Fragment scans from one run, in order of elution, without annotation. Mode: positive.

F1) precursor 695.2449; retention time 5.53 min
tall:
353.098; 365.134
medium:
354.097; 366.139
short:
261.112; 337.099; 338.104; 355.103; 367.152

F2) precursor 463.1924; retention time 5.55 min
tall:
347.112; 463.194
medium:
161.053; 233.076; 301.077; 357.226
short:
267.135; 334.241; 340.147; 392.109

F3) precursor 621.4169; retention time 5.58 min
tall:
337.103; 621.418
medium:
125.092; 233.077; 235.168; 261.110; 307.187; 353.100; 365.132; 443.361

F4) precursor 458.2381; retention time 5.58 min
tall:
105.030; 149.058; 150.062
medium:
152.060; 179.094; 199.035; 227.099; 307.202; 338.112; 455.159

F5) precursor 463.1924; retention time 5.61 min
tall:
347.108; 463.191
medium:
215.021; 233.073; 243.083; 271.112; 348.109
short:
105.027; 121.063; 269.136

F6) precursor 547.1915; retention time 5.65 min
tall:
337.103
medium:
233.075; 338.105; 339.107
short:
125.091; 235.131; 261.111; 545.354

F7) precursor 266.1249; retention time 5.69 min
tall:
89.019; 99.002; 167.057; 183.033; 190.985; 201.037; 208.994; 219.050; 227.005; 237.062

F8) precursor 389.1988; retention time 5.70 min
tall:
140.001; 153.999; 201.039; 219.049; 237.062; 275.115; 306.996; 321.121; 329.141; 363.064

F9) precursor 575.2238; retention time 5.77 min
tall:
261.107; 337.103; 338.106; 365.134
medium:
262.110; 366.137
short:
227.125; 259.094; 339.100; 345.195

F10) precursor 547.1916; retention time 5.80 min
tall:
337.101
medium:
233.075; 338.103; 339.110
short:
109.100; 131.058; 162.104; 231.179; 261.111; 545.333

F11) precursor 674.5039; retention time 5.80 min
tall:
117.087; 163.072; 175.130; 337.101; 365.135
medium:
133.082; 149.056; 233.170; 343.157; 359.149

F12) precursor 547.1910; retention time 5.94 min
tall:
307.091; 337.102; 338.105
medium:
173.130; 233.081; 261.104; 308.093
short:
131.081; 149.056; 339.105

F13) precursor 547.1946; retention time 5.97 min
tall:
337.103
medium:
233.076; 261.107; 307.092; 338.106
short:
233.145; 303.120; 339.107; 475.317; 545.339

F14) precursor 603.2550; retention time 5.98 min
tall:
261.107; 365.134; 366.140
medium:
227.125; 337.106
short:
249.189; 381.239; 397.220; 401.218; 600.238

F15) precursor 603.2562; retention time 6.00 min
tall:
261.107; 365.134; 366.136
medium:
227.127; 243.096; 262.112; 337.101; 413.219
short:
273.073; 397.219

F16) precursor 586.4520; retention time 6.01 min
tall:
133.083; 337.104; 338.109
medium:
151.103; 233.077; 273.112; 321.116; 371.217; 379.106; 384.175

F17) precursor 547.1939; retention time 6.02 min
tall:
337.103; 338.107
medium:
233.076; 545.359
short:
233.154; 307.225; 308.098; 339.238; 347.216; 360.257

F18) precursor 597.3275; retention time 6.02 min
tall:
409.213; 597.323
medium:
81.028; 143.108; 227.127; 285.114; 300.202; 337.097; 437.205; 595.328

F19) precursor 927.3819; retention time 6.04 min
tall:
927.380
medium:
867.354; 923.005
short:
195.058; 305.186; 365.208; 366.214; 807.340; 868.373; 924.008

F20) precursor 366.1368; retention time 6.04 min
tall:
105.030; 149.056
medium:
150.060; 152.991; 181.046
short:
105.058; 151.064; 162.978; 180.987; 217.046

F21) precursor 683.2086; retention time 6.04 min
tall:
217.043; 337.102; 338.106; 365.134
medium:
339.109; 366.137; 369.092
short:
218.047; 366.104; 367.141

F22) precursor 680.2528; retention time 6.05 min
tall:
217.045; 337.102; 365.098; 365.133; 366.136
medium:
149.057; 338.107; 366.101; 369.092
short:
335.218

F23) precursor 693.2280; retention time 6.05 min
tall:
337.102; 379.113
medium:
338.107; 365.128; 381.127
short:
217.050; 335.217; 350.193; 353.069; 398.133

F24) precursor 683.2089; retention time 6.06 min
tall:
217.046; 337.103; 338.105; 365.132; 366.136; 369.094
medium:
335.217; 339.114; 437.192
short:
149.053

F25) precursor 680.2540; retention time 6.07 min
tall:
337.102; 365.134; 366.137
medium:
217.043; 338.107; 366.102; 369.091
short:
367.137; 437.196; 438.190

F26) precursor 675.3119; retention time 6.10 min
tall:
337.104; 365.134; 437.194
medium:
149.059; 163.073; 343.166; 365.093; 438.195
short:
177.108; 261.110

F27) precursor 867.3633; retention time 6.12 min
tall:
453.186; 454.192; 867.354
medium:
178.056; 233.072; 310.669; 337.105; 437.193; 753.457; 808.323

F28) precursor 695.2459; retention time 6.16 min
tall:
337.103; 381.129; 382.131
medium:
338.110
short:
335.212; 383.137

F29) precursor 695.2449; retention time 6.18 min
tall:
337.102; 381.128
medium:
382.133
short:
338.106; 383.134

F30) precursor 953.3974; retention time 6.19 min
tall:
953.403
medium:
151.075; 311.135; 337.105; 381.132; 392.226; 599.257; 893.370; 893.399; 951.385

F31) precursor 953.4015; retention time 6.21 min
tall:
953.400
medium:
117.067; 267.162; 327.132; 337.100; 381.139; 382.132; 431.255; 511.280; 893.384

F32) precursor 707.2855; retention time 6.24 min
tall:
337.098; 365.133; 366.138
medium:
133.083; 335.219; 364.121; 381.131; 395.109; 395.142
short:
277.114

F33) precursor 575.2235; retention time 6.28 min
tall:
261.105; 337.103; 338.107; 365.134
medium:
262.110; 366.137
short:
227.127; 339.107; 367.144; 556.730

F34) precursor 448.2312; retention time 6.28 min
tall:
105.029; 145.061; 149.056; 163.072
medium:
117.064; 124.083; 150.060; 164.075; 171.114; 261.108

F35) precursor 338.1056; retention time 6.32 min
tall:
105.031; 128.064; 136.987; 142.996; 193.065; 201.000; 215.018; 219.014; 253.036; 338.103

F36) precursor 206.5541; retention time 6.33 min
tall:
105.030; 178.996; 197.009
medium:
106.033; 124.987; 132.970; 136.039; 160.986; 184.002; 202.011

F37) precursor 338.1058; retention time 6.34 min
tall:
105.030; 338.104
medium:
148.983; 149.055; 151.064; 152.068; 162.053; 173.047; 195.945; 215.016

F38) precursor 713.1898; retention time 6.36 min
tall:
399.073; 417.084
medium:
149.056; 337.099; 389.090; 400.077; 402.050; 418.089
short:
338.107; 371.075

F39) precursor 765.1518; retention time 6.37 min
tall:
451.035; 469.045; 470.049
medium:
452.043; 471.045
short:
149.057; 337.101; 373.225; 453.031; 669.338

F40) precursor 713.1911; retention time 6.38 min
tall:
399.073; 400.075; 417.083
medium:
149.057; 337.103; 389.088; 411.058; 418.085; 420.060
short:
338.108

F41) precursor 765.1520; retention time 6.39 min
tall:
451.034; 469.046; 470.051
medium:
337.101; 471.048
short:
373.225; 389.088; 452.041; 669.328

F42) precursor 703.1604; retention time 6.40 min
tall:
389.043; 407.055; 408.058; 409.053
medium:
105.032; 149.058; 163.073; 390.047; 391.044; 410.053

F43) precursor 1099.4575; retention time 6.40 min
tall:
1099.456
medium:
337.102; 491.024; 689.323
short:
147.080; 597.303; 809.194; 1039.443; 1094.484; 1095.499

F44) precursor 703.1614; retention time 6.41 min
tall:
389.046; 407.056; 409.051
medium:
149.056; 371.077; 390.048; 391.044; 408.057; 410.053
short:
133.080

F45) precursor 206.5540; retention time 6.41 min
tall:
105.029; 106.033; 160.986; 178.997; 197.007; 198.014; 202.014
medium:
147.979; 149.057; 184.005

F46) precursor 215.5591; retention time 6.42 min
tall:
105.031; 160.988; 178.998; 197.010; 202.016
medium:
148.983; 158.157; 175.106; 198.013; 200.996

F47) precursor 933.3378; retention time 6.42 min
tall:
619.227; 620.228
medium:
313.276; 337.106; 391.661; 621.227; 637.237; 638.231; 689.750
short:
443.348

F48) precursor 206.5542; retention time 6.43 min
tall:
105.029; 147.980; 160.987; 178.998; 197.008; 199.041
medium:
105.057; 106.031; 183.998; 202.015

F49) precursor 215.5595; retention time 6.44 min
tall:
105.029; 106.031; 160.988; 178.997; 197.009
medium:
106.057; 135.078; 147.981; 183.999; 202.010

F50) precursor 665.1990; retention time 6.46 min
tall:
337.102; 338.106; 353.076
medium:
334.093; 354.077
short:
149.057; 351.080; 351.118; 371.205; 391.235

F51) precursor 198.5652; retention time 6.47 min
tall:
105.030; 110.097; 120.062; 147.018; 154.072; 163.023; 181.028; 181.061; 182.031; 197.025

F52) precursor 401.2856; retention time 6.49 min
tall:
401.286
medium:
149.056; 215.020
short:
105.028; 145.097; 160.989; 223.131; 233.267; 247.073; 355.228

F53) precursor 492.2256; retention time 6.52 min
tall:
105.031; 149.057; 334.093; 475.113; 489.339; 490.338
medium:
163.079; 326.163; 335.097; 489.284

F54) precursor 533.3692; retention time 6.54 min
tall:
531.359; 533.370
medium:
149.055; 215.030; 215.146; 261.109; 272.102; 324.150; 337.101; 444.329

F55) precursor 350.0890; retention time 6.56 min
tall:
105.029; 121.024; 149.057; 165.051; 233.076
medium:
150.060; 166.054; 215.021; 230.064
short:
122.030

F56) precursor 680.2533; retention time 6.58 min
tall:
337.103; 365.133
medium:
233.077; 338.108; 353.096; 366.137

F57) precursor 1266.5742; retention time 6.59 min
tall:
337.102; 649.360; 650.332; 769.366; 829.411; 889.442; 1069.477; 1129.500; 1190.521; 1266.569

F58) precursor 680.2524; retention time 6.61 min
tall:
337.104; 365.134
medium:
338.105; 366.137
short:
233.075

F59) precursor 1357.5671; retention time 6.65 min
tall:
1357.566
medium:
337.096; 365.130; 701.026; 1353.614; 1355.630
short:
366.138; 501.347; 514.312; 975.504

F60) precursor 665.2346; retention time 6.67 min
tall:
337.103; 351.118
medium:
338.104; 352.123
short:
353.127

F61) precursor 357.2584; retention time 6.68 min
tall:
105.029; 149.056; 163.073; 357.258
medium:
177.089; 203.180; 212.987; 213.046; 354.434; 355.229

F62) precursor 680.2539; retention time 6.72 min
tall:
351.118; 365.133
medium:
337.102; 352.122
short:
338.104; 353.126; 366.135

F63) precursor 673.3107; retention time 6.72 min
tall:
345.178
medium:
149.055; 163.073; 346.181; 351.119
short:
133.082; 289.114; 347.185; 352.118; 365.131

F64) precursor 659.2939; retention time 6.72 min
tall:
149.056; 345.178
medium:
163.073; 247.205; 289.114; 337.103; 346.185; 351.119
short:
291.229; 331.187

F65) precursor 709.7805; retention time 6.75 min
tall:
89.055; 133.083; 175.092; 177.108; 221.137; 291.227; 337.107; 365.133; 397.125; 709.778

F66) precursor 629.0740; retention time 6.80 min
tall:
89.055; 121.060; 133.082; 177.109; 221.136; 247.204; 291.229
medium:
175.093; 283.173; 451.226

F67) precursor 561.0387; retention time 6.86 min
tall:
89.055; 121.061; 133.082; 165.087; 177.109; 221.135; 247.203; 291.230; 407.204; 451.226

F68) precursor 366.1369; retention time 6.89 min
tall:
105.028; 366.136
medium:
123.078; 131.029; 135.043; 190.956; 216.029; 235.112; 243.096; 248.202

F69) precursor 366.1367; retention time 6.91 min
tall:
105.029; 106.034; 215.018; 366.137
medium:
106.061; 108.036; 118.946; 208.953; 215.046; 219.018

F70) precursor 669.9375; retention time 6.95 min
tall:
133.082; 175.093; 177.109; 221.135; 247.203; 291.230; 292.233
medium:
131.066; 165.087; 283.173

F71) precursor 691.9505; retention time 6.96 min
tall:
89.055; 133.082; 175.092; 177.109; 221.135; 247.203; 273.219; 291.229; 335.255; 658.386

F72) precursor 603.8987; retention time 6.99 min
tall:
89.055; 121.060; 133.082; 165.088; 177.109; 221.138; 247.202; 261.107; 291.229; 365.134

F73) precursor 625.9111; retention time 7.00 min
tall:
89.054; 121.061; 133.082; 165.088; 177.108; 209.113; 221.134; 247.202; 291.230; 592.343

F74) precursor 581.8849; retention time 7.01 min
tall:
121.061; 133.081; 165.088; 175.093; 177.109; 221.135; 247.203; 291.228
medium:
89.055; 147.077

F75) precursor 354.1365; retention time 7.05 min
tall:
105.029; 163.072
medium:
106.033; 164.075; 199.042; 239.076; 303.069; 343.102
short:
325.092; 344.103

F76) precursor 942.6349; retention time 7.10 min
tall:
133.082; 177.109; 291.228; 925.612; 942.634
medium:
89.055; 175.093; 221.137; 247.202; 292.234

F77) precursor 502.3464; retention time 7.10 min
tall:
121.060; 133.083; 163.073; 165.087; 247.201; 291.228; 354.139; 355.132; 451.226; 487.153

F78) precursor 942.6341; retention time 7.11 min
tall:
133.081; 177.109; 291.228; 942.635
medium:
89.056; 175.093; 247.203; 335.254; 925.609; 926.607

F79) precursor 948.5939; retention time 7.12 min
tall:
948.594
medium:
944.641
short:
121.060; 365.133; 425.332; 675.797; 705.303; 927.625; 945.624; 945.670

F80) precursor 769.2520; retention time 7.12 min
tall:
427.105; 428.108; 445.114
medium:
163.071; 247.203; 365.135; 399.109; 446.119
short:
381.099; 427.062

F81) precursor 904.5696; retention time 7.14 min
tall:
904.569
short:
115.072; 133.083; 365.138; 563.355; 602.757; 662.780; 693.281; 900.639; 901.622

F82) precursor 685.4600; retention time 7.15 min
tall:
133.081; 163.071; 177.109; 284.176; 305.244; 341.264; 362.130; 365.137; 683.427; 685.455

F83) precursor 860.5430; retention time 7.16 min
tall:
860.543
medium:
133.082; 163.073
short:
89.056; 365.129; 517.018; 517.276; 529.230; 856.600; 857.560

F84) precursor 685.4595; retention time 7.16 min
tall:
133.082; 163.071; 221.133; 305.246; 341.262; 343.218; 362.123; 365.134; 683.434; 685.454

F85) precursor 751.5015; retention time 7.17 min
tall:
133.083; 305.244; 411.127; 412.129; 749.505
medium:
165.085; 177.111; 265.161; 365.132; 413.119

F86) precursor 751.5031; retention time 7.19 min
tall:
133.081; 177.110; 291.230; 365.133; 371.223; 409.161; 410.164; 411.128; 412.129; 749.504

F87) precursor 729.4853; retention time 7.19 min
tall:
727.461
medium:
133.082; 177.110; 305.247; 365.134; 729.475
short:
89.055; 175.093; 261.220; 384.110

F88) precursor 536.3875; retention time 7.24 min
tall:
133.083; 163.073; 177.108; 221.135; 301.107; 362.124; 399.106; 503.134; 504.137
medium:
105.027

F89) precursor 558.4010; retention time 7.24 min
tall:
89.055; 133.082; 149.057; 163.072; 177.109; 221.137; 543.471
medium:
365.161; 435.346; 539.411

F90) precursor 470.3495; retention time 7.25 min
tall:
89.055; 133.081; 177.108; 221.140
medium:
134.084; 163.069; 251.131; 283.173; 451.364; 468.299

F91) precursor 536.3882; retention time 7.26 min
tall:
89.056; 133.083; 163.072; 177.109
medium:
134.084; 178.111; 241.215; 261.110; 265.170; 353.213

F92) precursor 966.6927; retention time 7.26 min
tall:
133.081; 177.109; 271.258; 949.669; 966.693
medium:
89.053; 117.086; 233.170; 315.284; 950.668

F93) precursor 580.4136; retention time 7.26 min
tall:
89.055; 117.085; 131.070; 133.082; 177.108; 221.135; 365.137
medium:
175.070; 261.221; 283.176

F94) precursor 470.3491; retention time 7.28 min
tall:
89.056; 133.082; 177.107; 221.133; 283.172; 451.361
medium:
87.038; 117.089; 188.105; 309.191

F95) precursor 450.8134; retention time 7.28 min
tall:
89.054; 133.083; 144.074; 149.058; 177.109; 221.138; 239.105; 241.212; 283.090; 433.189

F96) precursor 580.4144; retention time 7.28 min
tall:
89.056; 133.082; 175.094; 177.108; 178.114; 221.136; 241.215; 265.166; 301.139
medium:
397.237

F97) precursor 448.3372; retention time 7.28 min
tall:
89.057; 133.081; 177.109; 283.093
medium:
117.090; 131.066; 149.056; 221.139; 283.177; 333.182

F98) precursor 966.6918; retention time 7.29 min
tall:
133.082; 177.108; 966.695
medium:
89.055; 134.086; 161.115; 221.134; 283.171; 429.739; 949.656

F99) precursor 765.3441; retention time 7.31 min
tall:
365.134; 366.137; 423.197
medium:
424.200
short:
177.109; 367.139

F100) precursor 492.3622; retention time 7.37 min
tall:
133.082; 177.109; 221.135
medium:
89.055; 175.092; 183.209; 283.173; 289.158; 333.184; 377.214

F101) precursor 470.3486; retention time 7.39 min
tall:
89.056; 133.083; 177.109; 221.135
medium:
124.076; 283.169; 333.187; 371.231; 375.195; 459.277

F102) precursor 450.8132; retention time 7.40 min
tall:
89.055; 133.082; 177.108; 221.136; 241.213; 289.167; 333.183
medium:
146.090; 155.094; 437.236

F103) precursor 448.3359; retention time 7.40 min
tall:
89.055; 133.081; 177.109; 221.135
medium:
149.056; 283.173; 333.188; 375.198; 377.214; 445.342

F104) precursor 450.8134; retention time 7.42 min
tall:
89.056; 133.082; 149.055; 177.108; 221.136; 241.217
medium:
166.085; 283.169; 289.162; 333.183

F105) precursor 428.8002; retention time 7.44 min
tall:
89.057; 131.064; 133.059; 133.083; 177.108; 221.133; 324.327; 333.185; 377.212; 419.224

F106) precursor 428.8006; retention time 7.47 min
tall:
89.054; 133.082; 165.086; 177.107; 199.122; 221.133; 289.163; 406.263; 413.284
medium:
408.206

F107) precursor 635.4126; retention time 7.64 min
tall:
633.418; 635.411
medium:
337.104; 632.416
short:
145.046; 184.068; 365.137; 472.367; 575.418; 591.386

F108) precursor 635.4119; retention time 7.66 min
tall:
633.418; 635.413
medium:
337.103; 338.114; 575.409; 591.373; 592.386; 632.417
short:
184.066; 631.417

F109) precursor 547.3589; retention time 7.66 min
tall:
337.103; 545.361; 547.358
medium:
117.087; 338.097
short:
149.021; 173.133; 233.169; 301.177; 329.208

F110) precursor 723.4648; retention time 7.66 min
tall:
723.467
medium:
721.496
short:
149.054; 298.673; 337.095; 338.106; 355.276; 356.284; 414.243; 425.057

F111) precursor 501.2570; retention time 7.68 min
tall:
215.042; 371.121; 445.194; 501.256
medium:
343.125; 345.143; 389.135; 399.189; 401.208; 427.182

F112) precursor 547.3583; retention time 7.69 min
tall:
337.103; 545.366; 547.362
medium:
175.129; 234.082; 261.112; 311.253; 487.353; 503.320
short:
117.088

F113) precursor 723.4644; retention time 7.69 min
tall:
721.505; 723.463
medium:
144.070; 337.110; 355.284; 356.292; 501.265; 526.407; 663.459; 663.488

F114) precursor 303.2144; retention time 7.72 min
tall:
89.020; 99.002
medium:
90.022; 113.057; 134.106; 155.068; 162.125; 287.199
short:
104.978; 170.008

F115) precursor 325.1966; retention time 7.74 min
tall:
186.219; 325.195
medium:
146.994; 149.028; 165.002; 167.055; 184.202; 269.131
short:
185.205; 203.056

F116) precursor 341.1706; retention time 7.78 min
tall:
105.029; 163.072
medium:
96.041; 129.001; 131.035; 141.084; 197.010; 213.000; 232.107; 235.115

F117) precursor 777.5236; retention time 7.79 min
tall:
355.279; 356.283; 445.231; 446.234
short:
389.166; 447.239

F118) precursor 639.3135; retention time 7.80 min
tall:
325.196; 337.102
medium:
326.200; 338.106
short:
327.197; 339.107

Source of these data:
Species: Homo sapiens
Mass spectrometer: maXis
Study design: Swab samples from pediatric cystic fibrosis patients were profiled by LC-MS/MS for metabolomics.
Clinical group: pediatric cystic fibrosis
Method: maXis LC-MS/MS
Project: Pediatric CF samples
Accession: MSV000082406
